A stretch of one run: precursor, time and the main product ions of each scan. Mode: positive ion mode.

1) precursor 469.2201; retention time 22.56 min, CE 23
52.037, 20;
69.981, 21;
88.879, 23;
98.100, 18;
132.854, 19;
134.061, 21;
192.042, 18;
202.077, 92;
423.497, 20;
436.337, 21;
469.220, 100

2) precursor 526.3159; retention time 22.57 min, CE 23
135.959, 19;
202.078, 100;
203.083, 26;
206.094, 19

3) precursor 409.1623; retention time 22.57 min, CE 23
88.863, 14;
112.123, 14;
139.077, 18;
202.078, 66;
210.783, 19;
293.860, 14;
318.792, 44;
409.162, 100

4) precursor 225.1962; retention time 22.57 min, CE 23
99.905, 10;
108.051, 10;
113.881, 11;
140.945, 10;
163.880, 12;
202.078, 49;
214.015, 10;
225.196, 100

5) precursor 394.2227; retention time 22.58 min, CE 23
54.946, 22;
64.044, 21;
80.002, 22;
97.960, 23;
155.896, 23;
202.078, 100;
284.234, 22;
317.827, 24

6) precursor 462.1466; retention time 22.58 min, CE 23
72.012, 17;
74.943, 18;
79.896, 17;
83.974, 19;
151.908, 20;
202.078, 100;
241.118, 17

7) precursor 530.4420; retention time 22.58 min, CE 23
117.150, 20;
125.889, 20;
172.869, 22;
202.078, 100;
341.913, 18;
487.833, 22

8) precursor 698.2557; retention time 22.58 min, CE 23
88.978, 38;
145.115, 29;
152.818, 31;
202.077, 100;
221.084, 65;
239.095, 73;
295.103, 55;
299.062, 53;
315.668, 30;
335.247, 33;
369.121, 48;
435.654, 34;
652.606, 36

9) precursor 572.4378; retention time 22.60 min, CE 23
133.086, 32;
159.094, 22;
202.077, 100;
219.934, 27;
366.849, 20;
541.457, 28

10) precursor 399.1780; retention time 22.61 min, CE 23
59.953, 1;
69.949, 1;
120.136, 1;
121.894, 1;
202.078, 7;
207.151, 1;
210.098, 1;
399.177, 100

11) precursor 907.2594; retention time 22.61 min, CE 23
164.921, 22;
202.078, 100;
412.353, 23;
429.089, 33;
574.522, 33;
901.646, 23

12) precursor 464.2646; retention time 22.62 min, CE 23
141.047, 18;
163.824, 20;
202.077, 100;
435.046, 20;
452.306, 18

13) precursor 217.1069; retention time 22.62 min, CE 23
155.071, 49;
166.877, 18;
202.077, 87;
217.108, 100

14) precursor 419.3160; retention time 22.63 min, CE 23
88.903, 26;
89.918, 22;
100.987, 24;
178.142, 26;
202.078, 100;
203.082, 25;
229.794, 27;
262.794, 27;
316.281, 31

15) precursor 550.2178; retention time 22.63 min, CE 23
70.886, 20;
74.011, 20;
79.933, 21;
202.077, 100;
203.081, 22;
270.234, 22;
434.752, 20

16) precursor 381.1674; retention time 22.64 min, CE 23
57.920, 4;
202.078, 12;
213.885, 4;
305.198, 3;
381.167, 100

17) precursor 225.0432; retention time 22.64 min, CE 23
91.957, 21;
120.070, 25;
202.078, 100;
225.043, 99

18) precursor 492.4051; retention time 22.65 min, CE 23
109.960, 25;
114.862, 27;
124.998, 27;
153.073, 24;
165.075, 24;
202.078, 100;
372.106, 28;
435.750, 32

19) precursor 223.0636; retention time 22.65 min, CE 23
130.037, 14;
149.935, 15;
176.897, 15;
179.842, 15;
183.032, 15;
202.078, 61;
223.063, 100

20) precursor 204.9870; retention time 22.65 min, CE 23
97.119, 14;
118.042, 16;
124.935, 15;
202.077, 85;
204.987, 100

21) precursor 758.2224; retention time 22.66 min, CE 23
149.045, 9;
167.056, 13;
184.074, 10;
202.077, 17;
221.085, 12;
225.043, 7;
239.095, 19;
281.051, 30;
295.104, 10;
299.061, 100;
341.017, 9;
355.069, 43;
359.028, 41;
415.036, 36;
429.088, 55;
503.107, 45;
758.224, 8

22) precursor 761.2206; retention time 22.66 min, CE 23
184.073, 100;
185.078, 5;
202.078, 12;
299.062, 10;
300.063, 6;
301.060, 7;
417.034, 4;
430.089, 5;
431.088, 5;
432.084, 4;
505.105, 6;
506.108, 4

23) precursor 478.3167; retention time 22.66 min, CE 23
73.044, 18;
86.089, 16;
172.998, 19;
202.078, 100;
203.081, 18;
237.180, 19

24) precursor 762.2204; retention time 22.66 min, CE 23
164.922, 12;
176.877, 11;
184.073, 100;
185.077, 14;
202.078, 26;
203.084, 11;
300.062, 16;
301.059, 22;
310.284, 10;
355.072, 9;
381.660, 10;
432.091, 12;
505.103, 15;
577.519, 29

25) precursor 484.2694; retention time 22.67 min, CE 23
79.921, 20;
164.921, 28;
194.139, 19;
202.078, 100;
362.440, 21;
392.122, 21;
423.739, 22;
432.721, 23;
484.274, 46

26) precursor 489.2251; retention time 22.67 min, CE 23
84.977, 5;
173.801, 5;
202.078, 24;
374.777, 6;
400.986, 7;
459.390, 6;
489.225, 100

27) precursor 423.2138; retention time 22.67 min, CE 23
88.978, 6;
132.954, 6;
191.855, 5;
202.078, 31;
222.108, 5;
317.358, 5;
423.214, 100

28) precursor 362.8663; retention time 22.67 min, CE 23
80.913, 17;
171.096, 17;
174.801, 18;
202.078, 100;
270.186, 16;
294.878, 31

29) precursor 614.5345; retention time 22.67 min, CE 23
138.066, 17;
202.077, 100;
230.992, 15;
290.976, 17;
356.070, 15;
441.935, 15;
504.556, 15

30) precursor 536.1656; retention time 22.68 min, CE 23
62.962, 28;
87.999, 24;
126.935, 24;
202.077, 88;
281.051, 57;
299.061, 100;
415.036, 62;
426.754, 24;
450.706, 27;
476.495, 24;
481.823, 26;
487.008, 25

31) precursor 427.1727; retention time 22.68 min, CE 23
66.972, 10;
202.077, 44;
306.851, 18;
378.799, 12;
404.730, 11;
427.172, 100

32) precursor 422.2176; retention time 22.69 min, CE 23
198.944, 6;
202.078, 26;
259.895, 6;
318.791, 11;
363.790, 100;
381.801, 57;
388.162, 7;
395.817, 6

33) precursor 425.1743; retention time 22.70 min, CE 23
77.953, 19;
115.997, 19;
129.991, 19;
131.871, 19;
202.078, 100;
267.110, 18;
303.154, 20;
376.340, 18;
409.145, 20;
425.175, 74

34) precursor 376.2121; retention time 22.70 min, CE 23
76.905, 19;
103.903, 18;
117.835, 18;
126.977, 17;
195.007, 17;
202.078, 100;
203.083, 18;
376.211, 29

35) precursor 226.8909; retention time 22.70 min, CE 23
64.883, 20;
114.939, 20;
164.907, 22;
202.078, 100;
226.891, 48

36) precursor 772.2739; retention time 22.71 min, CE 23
118.839, 31;
130.167, 29;
164.920, 35;
184.073, 46;
195.191, 32;
202.079, 100;
344.029, 30;
369.122, 35;
486.181, 31;
621.976, 30

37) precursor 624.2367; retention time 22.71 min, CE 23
166.791, 20;
202.077, 100;
209.092, 22;
243.306, 23;
251.061, 21;
264.878, 21;
295.102, 26;
379.356, 20;
444.233, 23

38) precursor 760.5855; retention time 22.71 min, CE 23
184.073, 100;
202.078, 22;
239.095, 17;
281.051, 29;
299.061, 66;
300.062, 34;
301.059, 35;
355.070, 28;
357.068, 19;
361.028, 17;
415.036, 20;
417.035, 27;
429.089, 17;
431.086, 33;
503.107, 17;
504.107, 18;
505.107, 40;
760.585, 24

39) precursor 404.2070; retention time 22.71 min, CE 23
50.928, 20;
73.101, 21;
86.019, 20;
88.124, 23;
192.148, 23;
202.077, 100;
245.080, 22;
283.704, 21;
306.033, 19;
379.352, 23

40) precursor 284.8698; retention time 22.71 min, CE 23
118.967, 19;
164.920, 38;
165.992, 20;
177.064, 20;
202.078, 100

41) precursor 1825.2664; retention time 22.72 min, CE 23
202.078, 100;
221.114, 22;
364.607, 21;
405.126, 21

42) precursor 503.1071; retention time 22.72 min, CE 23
55.071, 18;
149.045, 22;
202.078, 81;
274.818, 17;
281.052, 37;
282.864, 18;
299.061, 100;
316.772, 18;
359.027, 30;
370.916, 18;
376.808, 18;
408.741, 17;
415.036, 70;
415.938, 20

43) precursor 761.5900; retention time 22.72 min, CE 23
110.922, 23;
184.073, 100;
202.078, 92;
239.095, 25;
281.053, 28;
299.062, 64;
300.063, 52;
301.058, 46;
355.071, 29;
416.038, 31;
417.034, 32;
418.036, 32;
430.091, 28;
431.087, 47;
432.089, 38;
501.134, 27;
505.105, 52;
506.105, 29

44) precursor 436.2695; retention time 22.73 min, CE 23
71.055, 20;
110.038, 18;
123.165, 17;
163.176, 24;
181.891, 20;
186.898, 19;
202.078, 100;
203.082, 25;
293.679, 19

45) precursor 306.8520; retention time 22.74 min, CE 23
77.971, 15;
92.001, 15;
158.006, 13;
164.921, 92;
174.793, 17;
202.078, 68;
203.082, 15;
224.977, 14;
306.853, 100

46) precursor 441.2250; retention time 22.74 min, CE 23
87.866, 3;
90.872, 3;
202.077, 19;
203.084, 3;
250.104, 3;
253.728, 4;
332.102, 3;
335.979, 3;
441.224, 100

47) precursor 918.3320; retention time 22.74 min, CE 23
202.078, 100;
203.081, 20;
325.113, 41;
371.224, 21;
392.068, 23;
404.353, 21

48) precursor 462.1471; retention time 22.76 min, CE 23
142.113, 26;
169.021, 30;
202.078, 100;
219.743, 27;
270.221, 27;
373.117, 25;
398.313, 27

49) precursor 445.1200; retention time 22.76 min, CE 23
58.908, 24;
131.125, 24;
148.938, 26;
202.078, 100;
212.894, 22;
286.069, 30;
359.028, 53

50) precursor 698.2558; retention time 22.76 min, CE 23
91.067, 17;
202.077, 100;
214.021, 23;
217.794, 17;
221.084, 28;
239.095, 53;
295.103, 54;
369.122, 46;
386.266, 17;
438.378, 18;
489.811, 18;
642.724, 20

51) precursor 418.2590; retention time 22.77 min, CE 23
61.977, 19;
88.978, 17;
134.065, 15;
142.171, 14;
167.143, 14;
202.077, 100;
203.083, 16

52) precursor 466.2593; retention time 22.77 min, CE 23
64.915, 18;
125.942, 18;
139.051, 18;
153.109, 18;
164.920, 20;
169.825, 19;
174.070, 17;
202.078, 100;
217.247, 16;
219.154, 19;
279.208, 16;
376.782, 20

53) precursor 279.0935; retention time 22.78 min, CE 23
50.968, 18;
68.100, 20;
88.956, 16;
202.078, 89;
279.093, 100

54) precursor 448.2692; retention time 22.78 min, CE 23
53.947, 16;
60.897, 22;
75.108, 16;
92.944, 17;
94.904, 21;
132.982, 18;
135.062, 16;
151.149, 18;
164.920, 22;
202.077, 100;
339.010, 20;
344.402, 19

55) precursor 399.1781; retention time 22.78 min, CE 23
186.944, 2;
202.077, 7;
246.947, 2;
300.998, 2;
394.020, 1;
399.177, 100

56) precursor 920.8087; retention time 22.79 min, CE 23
202.078, 100;
286.024, 29;
325.114, 37;
578.019, 26;
713.688, 27

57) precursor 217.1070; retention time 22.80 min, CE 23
167.017, 15;
202.078, 98;
217.106, 100

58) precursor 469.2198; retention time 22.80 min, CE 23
53.959, 17;
53.986, 17;
202.078, 100;
205.790, 16;
345.237, 17;
469.221, 85

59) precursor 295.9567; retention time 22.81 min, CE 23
137.008, 19;
202.078, 100;
218.008, 17;
228.872, 22

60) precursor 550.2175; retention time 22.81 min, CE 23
87.085, 20;
193.896, 23;
202.078, 100;
203.083, 20;
204.194, 21;
218.070, 22

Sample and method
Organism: Homo sapiens
Acquired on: Thermo Orbitrap Exploris 240
Preparation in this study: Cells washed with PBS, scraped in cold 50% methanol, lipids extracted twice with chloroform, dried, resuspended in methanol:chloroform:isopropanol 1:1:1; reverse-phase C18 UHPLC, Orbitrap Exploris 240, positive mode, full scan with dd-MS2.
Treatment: HCMV infection (TB40/E-GFP)
Material: cultured fibroblast cells
Time: 24 hours post infection
Strain: HFF-hTERT fibroblasts
Project: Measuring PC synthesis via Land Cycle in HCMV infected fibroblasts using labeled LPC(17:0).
